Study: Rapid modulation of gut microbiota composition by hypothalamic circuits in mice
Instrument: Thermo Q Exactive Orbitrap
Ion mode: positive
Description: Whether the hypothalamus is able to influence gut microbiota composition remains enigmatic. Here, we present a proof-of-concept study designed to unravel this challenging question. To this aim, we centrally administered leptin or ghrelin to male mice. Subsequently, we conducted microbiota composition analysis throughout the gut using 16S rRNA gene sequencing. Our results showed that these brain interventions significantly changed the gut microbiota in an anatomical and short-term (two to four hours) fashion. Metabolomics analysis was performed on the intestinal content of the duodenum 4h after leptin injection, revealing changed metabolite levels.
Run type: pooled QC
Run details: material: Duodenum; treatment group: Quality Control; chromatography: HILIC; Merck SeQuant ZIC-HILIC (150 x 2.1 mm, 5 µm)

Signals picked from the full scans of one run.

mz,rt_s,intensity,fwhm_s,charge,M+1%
104.0528,213,2.9e5,20,-,-
126.0661,213,1.7e5,16,-,-
240.1591,213,1.3e5,13,-,-
395.1665,213,1.1e5,13,-,-
148.0603,213,1.1e5,13,-,-
373.2076,213,7.0e4,16,-,-
256.2995,213,6.9e4,16,-,-
244.1287,213,6.6e4,20,-,-
447.2274,213,5.6e4,30,-,-
656.3972,213,5.1e4,16,-,-
105.9534,213,4.6e4,46,-,-
345.1763,213,4.1e4,13,-,-
353.0830,217,9.7e5,16,1,14
74.0964,217,9.5e5,78,-,-
180.1381,217,5.1e5,16,-,-
718.5372,217,3.2e5,36,1,43
320.2942,217,3.1e5,13,-,-
454.2655,217,2.9e5,16,1,23
232.1805,217,2.8e5,20,-,-
256.2631,217,2.3e5,10,-,-
483.2964,217,1.7e5,52,-,-
364.3203,217,1.4e5,10,-,-
716.5209,217,1.3e5,29,-,-
240.1227,217,1.2e5,13,-,-
486.2918,217,1.0e5,16,-,-
413.2390,217,1.0e5,16,-,-
302.1706,217,7.8e4,20,-,-
207.1855,217,7.7e4,16,-,-
530.2968,217,6.8e4,16,-,-
399.2231,217,6.5e4,17,-,-
512.2672,217,6.2e4,23,-,-
166.1225,217,6.2e4,23,-,-
162.1276,217,6.1e4,13,-,-
95.0635,217,5.5e4,23,-,-
317.1890,217,5.4e4,26,-,-
471.3057,217,5.3e4,20,-,-
226.1435,217,5.3e4,16,-,-
488.2165,217,4.9e4,13,-,-
276.1008,217,4.6e4,20,-,-
257.1491,217,4.5e4,20,-,-
759.4322,217,4.4e4,16,-,-
444.2446,217,3.5e4,17,-,-
359.1920,217,3.4e4,13,-,-
258.2788,220,1.0e6,10,-,-
90.0914,220,7.6e5,20,-,-
118.0862,220,5.6e5,26,-,-
690.5060,220,3.9e5,36,1,40
343.1970,220,2.7e5,16,-,-
140.0705,220,2.6e5,16,-,-
83.0805,220,2.2e5,36,-,-
367.2374,220,1.5e5,10,-,-
331.1606,220,1.5e5,13,-,-
358.3309,220,1.3e5,20,-,-
387.2232,220,1.0e5,23,-,-
148.0488,220,9.5e4,20,-,-
393.1510,220,9.5e4,13,-,-
103.9551,220,8.7e4,46,-,-
286.1392,220,7.3e4,16,-,-
220.1694,220,5.5e4,30,-,-
348.1875,220,3.7e4,13,-,-
427.2548,220,3.7e4,26,-,-
192.1746,220,3.4e4,30,-,-
504.2068,220,3.3e4,13,-,-
440.3365,220,3.1e4,69,-,-
147.9943,220,2.8e4,13,-,-
156.1383,220,2.8e4,20,-,-
428.3883,223,1.1e6,16,1,34
125.0960,223,5.4e5,13,1,9
83.0577,223,4.2e5,17,-,-
234.0792,223,4.2e5,16,-,-
647.3387,223,3.5e5,16,1,40
228.2319,223,2.8e5,13,-,-
115.0502,223,2.5e5,13,-,-
257.1128,223,2.4e5,17,-,-
131.0161,223,1.8e5,20,-,-
154.1225,223,1.8e5,16,-,-
251.1058,223,7.9e4,13,-,-
193.1698,223,7.8e4,26,-,-
154.0454,223,7.0e4,13,-,-
154.0609,223,6.1e4,23,-,-
110.0600,223,5.3e4,39,-,-
476.2163,223,5.2e4,13,-,-
166.0805,223,4.0e4,91,-,-
514.3222,223,3.9e4,33,-,-
497.3036,223,3.6e4,13,-,-
102.0371,223,3.2e4,16,-,-
414.3725,226,1.3e6,13,1,29
426.3725,226,3.3e5,20,1,28
306.1114,226,3.1e5,23,1,14
152.1069,226,1.8e5,26,-,-
442.3674,226,1.6e5,13,-,-
106.0525,226,6.9e4,36,-,-
186.1851,226,5.7e4,10,-,-
415.2550,226,5.2e4,20,-,-
151.0463,226,4.1e4,13,-,-
534.3278,226,4.1e4,39,-,-
369.2148,226,4.1e4,23,-,-
318.1476,226,3.1e4,13,-,-
221.1105,230,6.9e5,13,-,-
446.2240,230,2.7e5,16,-,-
289.2271,230,2.5e5,13,-,-
144.1746,230,1.5e5,16,-,-
286.1756,230,1.4e5,20,-,-
412.3569,230,1.2e5,16,-,-
428.3519,230,1.0e5,16,-,-
498.3244,230,8.9e4,23,-,-
316.1863,230,7.4e4,30,-,-
424.3566,230,7.4e4,13,-,-
463.2519,230,4.2e4,33,-,-
67.0418,233,2.8e5,16,-,-
517.3619,233,1.1e5,43,-,-
402.1979,233,1.0e5,16,-,-
183.0762,233,6.0e4,13,-,-
442.2294,233,5.9e4,16,-,-
233.1839,233,5.4e4,33,-,-
403.2012,233,5.0e4,16,-,-
389.1846,233,4.7e4,13,-,-
415.2180,233,3.5e4,26,-,-
316.1499,233,3.4e4,20,-,-
517.2635,233,2.9e4,16,-,-
464.2820,236,7.6e5,49,1,29
416.3882,236,5.5e5,13,-,-
60.0446,236,3.7e5,26,-,-
83.0399,236,2.4e5,16,-,-
112.0869,236,2.1e5,13,-,-
124.0869,236,1.8e5,13,-,-
326.2069,236,1.7e5,16,1,17
151.0972,236,1.4e5,13,-,-
517.3702,236,1.3e5,26,1,29
122.0712,236,1.3e5,33,-,-
179.1541,236,8.9e4,20,-,-
111.0917,236,7.7e4,13,-,-
140.0817,236,7.2e4,20,-,-
440.2501,236,6.4e4,23,-,-
205.1698,236,6.3e4,13,-,-
196.1080,236,5.8e4,13,-,-
196.1331,236,5.8e4,23,-,-
125.1072,236,5.8e4,13,-,-
85.0761,236,4.7e4,26,-,-
517.3819,236,4.0e4,23,-,-
83.0485,236,3.8e4,36,-,-
128.0818,236,3.4e4,59,-,-
326.1706,236,3.2e4,13,-,-
306.2787,236,3.0e4,56,-,-
482.2931,239,6.3e5,52,-,-
72.0808,239,3.2e5,16,-,-
372.3466,239,1.5e5,16,1,24
349.2480,239,8.8e4,16,-,-
403.1642,239,6.2e4,16,-,-
442.2654,239,6.1e4,33,-,-
96.0573,239,6.0e4,78,-,-
211.1075,239,5.6e4,26,-,-
129.3309,239,4.9e4,39,-,-
587.3390,239,4.3e4,13,-,-
164.1433,239,4.0e4,16,-,-
522.2857,239,4.0e4,39,-,-
70.0651,239,3.9e4,52,-,-
176.1433,239,3.8e4,30,-,-
371.1921,239,3.3e4,16,-,-
226.1224,243,9.1e5,10,-,-
155.1541,243,3.2e5,13,-,-
580.2427,243,1.6e5,20,1,32
220.1000,243,1.1e5,29,-,-
545.2926,243,9.2e4,20,-,-
144.1382,243,8.2e4,23,-,-
414.2342,243,7.8e4,23,-,-
534.3567,243,6.4e4,23,-,-
562.3188,243,6.3e4,13,-,-
218.1650,243,5.4e4,26,-,-
384.1859,243,3.3e4,20,-,-
122.0963,246,7.4e5,23,1,6
84.0574,246,6.1e5,39,-,-
83.0579,246,5.1e5,33,-,-
196.1119,246,3.2e5,10,-,-
67.0418,246,2.7e5,13,-,-
227.1388,246,2.6e5,26,1,11
222.1850,246,2.5e5,16,1,16
186.2215,246,1.3e5,26,-,-
503.3148,246,1.1e5,20,-,-
414.3211,246,6.6e4,13,-,-
661.3181,246,5.0e4,23,-,-
526.2639,246,4.5e4,13,-,-
95.0852,246,3.0e4,56,-,-
173.1324,249,4.7e5,13,-,-
514.2833,249,2.7e5,20,1,35
180.1381,249,2.4e5,13,-,-
601.3186,249,6.3e4,20,-,-
165.1385,249,5.4e4,16,-,-
184.1120,249,4.4e4,13,-,-
128.1433,249,4.1e4,131,-,-
132.8257,249,3.7e4,13,-,-
377.3240,249,3.3e4,121,-,-
184.9855,249,3.0e4,36,-,-
175.1309,249,2.8e4,39,-,-
140.1069,249,2.8e4,33,-,-
496.2719,253,4.1e5,16,1,26
129.1385,253,1.8e5,10,-,-
104.0528,253,1.3e5,13,-,-
191.1542,253,6.7e4,16,-,-
126.0549,253,5.1e4,59,-,-
329.1814,253,3.9e4,16,-,-
312.1913,256,1.3e6,20,1,16
534.3082,256,3.6e5,16,1,33
188.2008,256,3.5e5,13,-,-
498.2884,256,1.9e5,39,-,-
134.0599,256,1.7e5,13,-,-
375.1867,256,1.3e5,16,-,-
496.3263,256,1.2e5,16,-,-
162.1276,256,1.1e5,20,-,-
326.1090,256,9.4e4,13,-,-
215.1386,256,9.3e4,26,-,-
204.1494,256,8.7e4,13,-,-
387.1869,256,8.3e4,16,-,-
229.1180,256,6.6e4,20,-,-
247.1286,256,6.4e4,16,-,-
194.1538,256,5.9e4,16,-,-
478.2614,256,4.8e4,29,-,-
252.1493,256,3.8e4,13,-,-
497.3035,256,3.5e4,13,-,-
420.3315,256,3.0e4,42,-,-
139.0505,259,1.3e6,20,-,-
513.2997,259,1.8e5,16,1,24
767.4001,259,1.6e5,13,-,-
781.3797,259,1.6e5,13,-,-
226.1434,259,1.3e5,16,-,-
219.0975,259,1.2e5,16,-,-
261.1077,259,9.9e4,20,-,-
240.1954,259,8.9e4,29,-,-
359.1918,259,6.7e4,16,-,-
208.1694,259,6.5e4,13,-,-
513.3528,259,6.4e4,16,-,-
788.5435,259,6.3e4,26,1,43
601.3551,259,5.8e4,13,-,-
239.1387,259,5.2e4,16,-,-
254.2108,259,5.0e4,13,-,-
526.2864,259,3.6e4,26,-,-
73.0760,259,3.5e4,13,-,-
208.1331,259,3.5e4,13,-,-
269.1006,262,5.8e5,16,-,-
444.3831,262,5.0e5,23,1,32
98.0600,262,3.0e5,131,-,-
414.3358,262,2.3e5,16,-,-
320.1599,262,2.3e5,16,-,-
155.1065,262,2.2e5,16,-,-
67.0248,262,1.3e5,16,-,-
81.0423,262,1.1e5,53,-,-
144.0654,262,1.1e5,66,-,-
432.3834,262,1.0e5,13,-,-
417.2338,262,7.6e4,13,-,-
332.2976,262,7.0e4,16,-,-
244.1289,262,6.5e4,13,-,-
130.0610,262,6.4e4,13,-,-
472.2763,262,5.7e4,16,-,-
790.5577,262,5.2e4,16,-,-
81.0486,262,5.0e4,59,-,-
71.0604,262,4.4e4,154,-,-
226.2164,262,3.5e4,13,-,-
222.1485,262,2.9e4,36,-,-
151.0613,266,1.2e6,76,-,-
118.0861,266,6.5e5,102,-,-
84.0574,266,6.4e5,59,-,-
88.0757,266,4.3e5,59,-,-
60.0446,266,4.2e5,13,-,-
764.5430,266,4.1e5,16,1,46
792.5755,266,3.2e5,16,1,42
166.0722,266,2.7e5,13,-,-
373.2075,266,2.4e5,16,-,-
312.1296,266,2.1e5,13,-,-
121.0396,266,1.9e5,23,-,-
79.9898,266,1.5e5,69,-,-
357.2127,266,1.5e5,26,-,-
794.5881,266,1.3e5,20,1,40
196.1695,266,1.3e5,29,-,-
573.3561,266,9.2e4,23,-,-
106.0525,266,8.3e4,72,-,-
129.1021,266,7.5e4,75,-,-
267.9877,266,6.2e4,13,-,-
443.3706,266,5.4e4,23,-,-
356.3156,266,5.1e4,39,-,-
180.0877,266,4.7e4,13,-,-
197.0919,266,4.5e4,20,-,-
251.1848,266,3.6e4,151,-,-
100.0756,269,1.3e6,78,-,-
178.1337,269,1.2e6,16,1,12
404.1418,269,9.9e5,13,-,-
766.5588,269,7.7e5,26,1,48
272.1600,269,2.4e5,20,-,-
372.3463,269,2.2e5,16,-,-
83.0406,269,1.7e5,42,-,-
361.1710,269,1.6e5,16,-,-
284.2944,269,1.2e5,13,-,-
290.1341,269,8.6e4,26,-,-
343.1971,269,5.5e4,43,-,-
139.0864,269,4.9e4,49,-,-
154.0721,272,6.3e5,16,-,-
274.0807,272,5.3e5,16,-,-
885.5706,272,5.3e5,13,1,45
159.0276,272,5.2e5,16,-,-
650.3215,272,4.0e5,16,1,34
110.0348,272,3.4e5,16,-,-
119.0351,272,2.8e5,13,-,-
636.3420,272,2.5e5,16,1,44
883.5555,272,2.3e5,13,1,51
175.0016,272,2.1e5,16,-,-
160.0616,272,1.9e5,13,-,-
60.0810,272,1.6e5,111,-,-
342.2997,272,1.4e5,49,-,-
158.0998,272,1.2e5,19,-,-
401.2393,272,1.2e5,29,-,-
250.1043,272,1.1e5,16,-,-
163.1229,272,1.0e5,16,-,-
634.3261,272,9.8e4,16,-,-
170.0744,272,9.1e4,20,-,-
119.0335,272,8.2e4,23,-,-
577.5175,272,7.4e4,20,-,-
226.1648,272,5.5e4,29,-,-
788.3751,272,5.3e4,13,-,-
440.3520,272,5.1e4,23,-,-
115.0632,272,4.4e4,43,-,-
108.0807,272,4.4e4,141,-,-
83.0725,272,4.0e4,29,-,-
114.0683,272,3.0e4,26,-,-
749.5315,272,3.0e4,43,-,-
137.0885,275,7.7e5,16,-,-
137.0545,275,4.6e5,16,-,-
174.1025,275,1.6e5,26,-,-
182.1035,275,1.1e5,13,-,-
136.0377,275,9.9e4,16,-,-
671.2181,275,8.3e4,13,-,-
83.0391,275,7.5e4,36,-,-
347.1345,275,6.0e4,20,-,-
135.0662,275,5.2e4,13,-,-
87.0635,275,3.3e4,43,-,-
160.1695,279,7.0e5,20,-,-
652.3373,279,7.0e5,23,1,34
137.0016,279,4.3e5,13,-,-
480.3538,279,2.5e5,13,-,-
190.1337,279,1.5e5,16,-,-
293.1856,279,9.4e4,19,-,-
82.0526,279,8.9e4,16,-,-
300.2893,279,8.2e4,40,-,-
117.0738,279,5.4e4,79,-,-
87.0552,279,3.2e4,85,-,-
236.2008,279,3.0e4,59,-,-
272.1000,282,4.8e5,13,-,-
316.2114,282,4.7e5,20,1,20
67.0418,282,3.4e5,56,-,-
150.1276,282,3.2e5,16,-,-
387.2233,282,2.5e5,20,1,24
430.3675,282,2.1e5,20,1,31
115.1229,282,1.2e5,13,-,-
150.0582,282,1.1e5,46,-,-
123.0853,282,7.4e4,62,-,-
75.0998,282,5.9e4,62,-,-
95.0630,282,4.3e4,26,-,-
513.2669,282,4.3e4,16,-,-
576.3012,282,3.9e4,16,-,-
446.3989,285,5.2e5,16,1,34
182.1539,285,4.0e5,20,-,-
183.0916,285,3.0e5,16,-,-
272.1853,285,1.8e5,13,-,-
173.1073,285,1.4e5,20,-,-
141.1134,285,1.4e5,69,-,-
369.2129,285,1.3e5,20,-,-
138.1278,285,9.7e4,16,-,-
150.0774,285,9.4e4,20,-,-
589.3513,285,7.8e4,17,-,-
267.0970,285,7.7e4,13,-,-
331.0955,285,6.8e4,29,-,-
428.3520,285,6.3e4,16,-,-
95.0562,285,5.4e4,102,-,-
276.1010,285,4.9e4,16,-,-
148.0364,285,3.8e4,27,-,-
89.0426,285,3.4e4,98,-,-
100.0757,289,1.3e6,27,-,-
130.0499,289,1.0e6,17,-,-
172.0603,289,3.0e5,17,-,-
340.1247,289,1.6e5,17,-,-
129.0658,289,1.3e5,26,-,-
171.0763,289,1.3e5,17,-,-
84.0443,289,1.3e5,66,-,-
386.3623,289,1.2e5,20,-,-
151.1229,289,1.1e5,20,-,-
211.0687,289,7.6e4,13,-,-
147.0764,289,6.3e4,17,-,-
302.1708,289,5.6e4,17,-,-
144.1747,289,4.8e4,20,-,-
163.0615,289,4.2e4,56,-,-
748.5258,289,2.8e4,23,-,-
389.1819,289,2.8e4,20,-,-
160.1331,292,5.1e5,17,1,10
97.0760,292,9.6e4,46,-,-
98.0713,292,8.6e4,23,-,-
334.1603,292,8.4e4,13,-,-
112.0869,292,6.4e4,59,-,-
143.0814,292,4.9e4,23,-,-
110.0713,292,4.5e4,16,-,-
85.0760,292,4.0e4,56,-,-
122.0712,292,3.9e4,20,-,-
419.2130,292,3.3e4,13,-,-
